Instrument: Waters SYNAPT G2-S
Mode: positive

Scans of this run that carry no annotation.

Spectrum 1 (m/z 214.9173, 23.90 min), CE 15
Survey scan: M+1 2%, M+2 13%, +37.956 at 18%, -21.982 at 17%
mass = 108.0695; 116.9330; 118.0415; 132.9058; 139.8690; 142.9148; 148.8823; 158.9171; 172.9169; 183.0320; 206.8625; 208.8664
RelativeIntensity = 78; 100; 78; 41; 57; 38; 41; 43; 41; 43; 68; 86

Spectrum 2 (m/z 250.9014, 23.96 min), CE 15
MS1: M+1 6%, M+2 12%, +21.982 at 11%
mass = 124.9297; 130.9243; 132.9049; 134.9026; 135.9208; 135.9539; 140.0363; 180.8624; 185.8817; 187.8748; 194.9064; 199.9180; 230.9301; 232.1209
RelativeIntensity = 48; 38; 78; 37; 100; 35; 40; 33; 44; 44; 92; 44; 44; 40

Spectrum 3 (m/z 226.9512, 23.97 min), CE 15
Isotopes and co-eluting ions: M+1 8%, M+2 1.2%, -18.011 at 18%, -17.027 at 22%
mass = 132.9056; 133.9073; 144.1420; 149.1632; 149.8823; 149.9088; 152.9116; 156.8951; 167.9202
RelativeIntensity = 100; 26; 21; 23; 22; 23; 16; 25; 99

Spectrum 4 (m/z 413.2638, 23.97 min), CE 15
mass = 214.8613; 234.8464; 246.8276; 247.8038; 261.9438; 284.8464; 290.8043; 303.1537; 305.3186; 308.7962; 309.7938; 313.1162; 327.8130; 342.1615
RelativeIntensity = 72; 60; 48; 58; 62; 48; 98; 74; 50; 54; 76; 56; 54; 100

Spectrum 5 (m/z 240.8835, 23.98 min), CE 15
mass = 132.9017; 133.9089; 133.9165; 136.9048; 149.9047; 154.9032; 156.8869; 157.8877; 168.9197; 180.9219; 182.9376; 198.9300; 206.8966; 222.8519
RelativeIntensity = 98; 56; 67; 60; 31; 48; 31; 48; 48; 33; 35; 100; 40; 96

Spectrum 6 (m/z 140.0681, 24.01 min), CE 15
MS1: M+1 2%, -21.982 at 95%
mass = 110.5095; 124.1781
RelativeIntensity = 84; 100

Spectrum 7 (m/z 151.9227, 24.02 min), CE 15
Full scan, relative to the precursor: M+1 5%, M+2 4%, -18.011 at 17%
mass = 136.9149; 148.1988
RelativeIntensity = 100; 100

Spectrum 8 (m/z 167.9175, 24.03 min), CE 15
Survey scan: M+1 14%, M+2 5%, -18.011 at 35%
mass = 104.9586; 122.9564; 132.9042
RelativeIntensity = 100; 90; 75

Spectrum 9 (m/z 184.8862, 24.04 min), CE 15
mass = 104.9577; 120.9533; 122.9544; 122.9684; 128.9101; 131.0507; 134.9407; 140.9667; 168.9267
RelativeIntensity = 38; 43; 49; 54; 54; 100; 87; 100; 38

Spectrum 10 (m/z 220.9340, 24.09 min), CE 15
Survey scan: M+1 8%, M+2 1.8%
mass = 123.0122; 127.0738; 132.9052; 133.9124; 174.9305
RelativeIntensity = 45; 37; 100; 23; 53

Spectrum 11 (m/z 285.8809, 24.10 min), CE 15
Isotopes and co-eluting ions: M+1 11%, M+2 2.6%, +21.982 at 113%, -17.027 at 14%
mass = 116.9279; 120.9545; 190.8747; 209.1130; 209.8730; 210.8711; 210.8770; 211.8703; 227.8815; 228.8934; 246.2992; 247.8840; 250.8994; 252.2687
RelativeIntensity = 9; 6; 7; 11; 100; 7; 8; 6; 34; 6; 6; 8; 10; 6

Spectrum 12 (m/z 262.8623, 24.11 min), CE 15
mass = 132.0816; 137.1376; 154.0832; 156.8917; 168.1848; 190.8971; 198.9491; 200.8864; 209.8775; 210.8772; 210.8831; 218.8951; 226.8989; 227.8848
RelativeIntensity = 33; 26; 30; 79; 52; 28; 29; 63; 93; 40; 35; 100; 44; 74

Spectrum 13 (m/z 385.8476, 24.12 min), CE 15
mass = 140.9131; 148.9544; 195.8952; 238.8973; 242.1085; 248.8239; 249.8412; 253.8949; 256.8506; 277.8408; 298.9042; 308.7927; 311.8364; 338.8348
RelativeIntensity = 63; 32; 57; 37; 32; 51; 43; 42; 32; 100; 32; 45; 57; 43

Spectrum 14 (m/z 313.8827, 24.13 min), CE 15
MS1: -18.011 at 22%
mass = 102.0895; 168.8840; 169.1328; 173.9031; 177.8782; 187.8315; 193.8737; 196.8734; 211.8700; 212.8785; 249.8001; 249.8309; 253.8821; 256.8625
RelativeIntensity = 42; 37; 55; 43; 39; 39; 39; 66; 100; 63; 46; 82; 66; 54

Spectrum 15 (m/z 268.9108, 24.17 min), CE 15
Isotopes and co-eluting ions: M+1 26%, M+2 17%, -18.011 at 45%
mass = 127.8900; 171.8456; 172.8726; 189.8705; 190.8941; 194.0356; 206.8813; 206.9033; 209.8740; 209.8812; 209.9172; 216.8376; 224.8604; 246.9032
RelativeIntensity = 38; 54; 46; 94; 38; 64; 66; 82; 100; 45; 54; 54; 44; 50

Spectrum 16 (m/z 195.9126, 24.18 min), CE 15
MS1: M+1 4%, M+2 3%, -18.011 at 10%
mass = 116.9299; 120.9512; 122.9569; 135.0422; 137.0531; 138.9325; 153.0715; 156.8910; 166.9431; 176.8988; 180.0544; 192.9195
RelativeIntensity = 33; 67; 49; 26; 100; 28; 56; 32; 56; 63; 35; 37

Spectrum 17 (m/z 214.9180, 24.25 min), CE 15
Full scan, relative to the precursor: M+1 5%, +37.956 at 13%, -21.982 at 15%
mass = 112.9257; 157.1001; 187.1163; 188.1183
RelativeIntensity = 100; 53; 69; 42

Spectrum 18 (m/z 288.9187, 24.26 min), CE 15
mass = 100.9339; 107.0826; 128.8750; 139.8896; 150.0750; 172.8681; 211.8688; 212.8653; 219.1194; 229.8802; 232.8239; 238.8688; 247.8792; 255.1233
RelativeIntensity = 79; 85; 85; 63; 65; 72; 94; 81; 63; 76; 99; 76; 100; 63

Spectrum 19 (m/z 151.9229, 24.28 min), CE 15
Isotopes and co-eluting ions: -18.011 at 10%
mass = 102.7578; 112.4828; 134.9296
RelativeIntensity = 45; 50; 100

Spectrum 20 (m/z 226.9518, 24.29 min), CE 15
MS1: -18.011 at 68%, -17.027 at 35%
mass = 132.9024; 133.9134; 148.0657; 149.9066; 152.9108; 152.9563; 156.8813; 156.8921; 156.9085; 160.9188; 167.9216; 188.9118; 192.8771; 223.7523
RelativeIntensity = 100; 17; 25; 35; 47; 27; 21; 64; 30; 18; 21; 15; 19; 30

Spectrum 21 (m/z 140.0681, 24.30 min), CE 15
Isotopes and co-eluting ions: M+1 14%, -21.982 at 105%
mass = 103.1622; 110.4223; 124.3841; 124.8449; 134.9911
RelativeIntensity = 100; 54; 65; 62; 85

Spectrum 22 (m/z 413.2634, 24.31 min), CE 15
mass = 128.1142; 151.8717; 265.8081; 281.8199; 293.8237; 306.8264; 311.8318; 323.8511; 326.8008; 328.8143; 354.8708; 355.7981; 355.8546; 368.7720
RelativeIntensity = 49; 41; 100; 46; 36; 47; 43; 57; 53; 43; 39; 47; 39; 34

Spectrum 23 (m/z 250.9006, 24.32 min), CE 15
mass = 118.9206; 128.8736; 132.9054; 133.9139; 136.9329; 137.8909; 145.0626; 149.9073; 151.8666; 167.9160; 170.9139; 171.8577; 191.9223; 204.9248
RelativeIntensity = 50; 100; 60; 47; 45; 62; 47; 60; 66; 55; 53; 72; 47; 41

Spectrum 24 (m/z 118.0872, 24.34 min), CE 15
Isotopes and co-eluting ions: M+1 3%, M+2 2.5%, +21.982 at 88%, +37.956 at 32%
mass = 101.0620; 102.3314; 107.8215; 112.1268; 118.0861
RelativeIntensity = 81; 81; 93; 78; 100

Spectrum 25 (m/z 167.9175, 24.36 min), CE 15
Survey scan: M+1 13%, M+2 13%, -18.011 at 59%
mass = 111.0994; 118.9212; 124.9762; 154.0563
RelativeIntensity = 97; 61; 100; 61

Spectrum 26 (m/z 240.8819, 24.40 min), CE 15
mass = 167.8728; 174.8631; 182.8872; 207.8775; 210.8897; 220.8825
RelativeIntensity = 100; 45; 55; 73; 42; 48

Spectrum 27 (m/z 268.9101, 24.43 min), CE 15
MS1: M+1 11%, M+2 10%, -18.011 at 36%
mass = 142.9043; 152.0412; 160.8848; 161.1830; 167.8723; 184.8477; 210.8833; 210.8952; 214.8736; 216.9356; 226.8950; 229.0139; 233.8575; 250.9168
RelativeIntensity = 36; 61; 40; 43; 43; 39; 100; 43; 36; 54; 35; 54; 46; 51

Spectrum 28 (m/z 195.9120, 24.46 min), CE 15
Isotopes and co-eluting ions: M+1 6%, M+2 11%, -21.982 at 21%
mass = 120.9554; 124.9394; 133.9103; 138.9542; 156.9608; 167.9192
RelativeIntensity = 79; 71; 100; 84; 60; 39

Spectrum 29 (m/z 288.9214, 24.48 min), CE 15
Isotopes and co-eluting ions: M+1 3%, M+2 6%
mass = 108.8645; 128.8730; 182.8882; 209.8717; 210.8735; 211.8713; 211.8959; 212.8876; 229.8675; 229.8895; 232.8299; 233.8607; 253.8542; 256.9354
RelativeIntensity = 29; 47; 46; 49; 65; 45; 100; 48; 30; 29; 37; 48; 34; 58

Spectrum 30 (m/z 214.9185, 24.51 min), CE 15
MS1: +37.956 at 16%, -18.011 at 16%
mass = 112.0174; 118.9229; 130.0677; 132.9062; 133.9063; 138.9357; 140.9148; 140.9201; 141.9120; 148.8833; 149.9065; 155.8575; 167.9146; 198.9321
RelativeIntensity = 13; 23; 39; 100; 19; 13; 16; 21; 23; 20; 27; 23; 15; 32
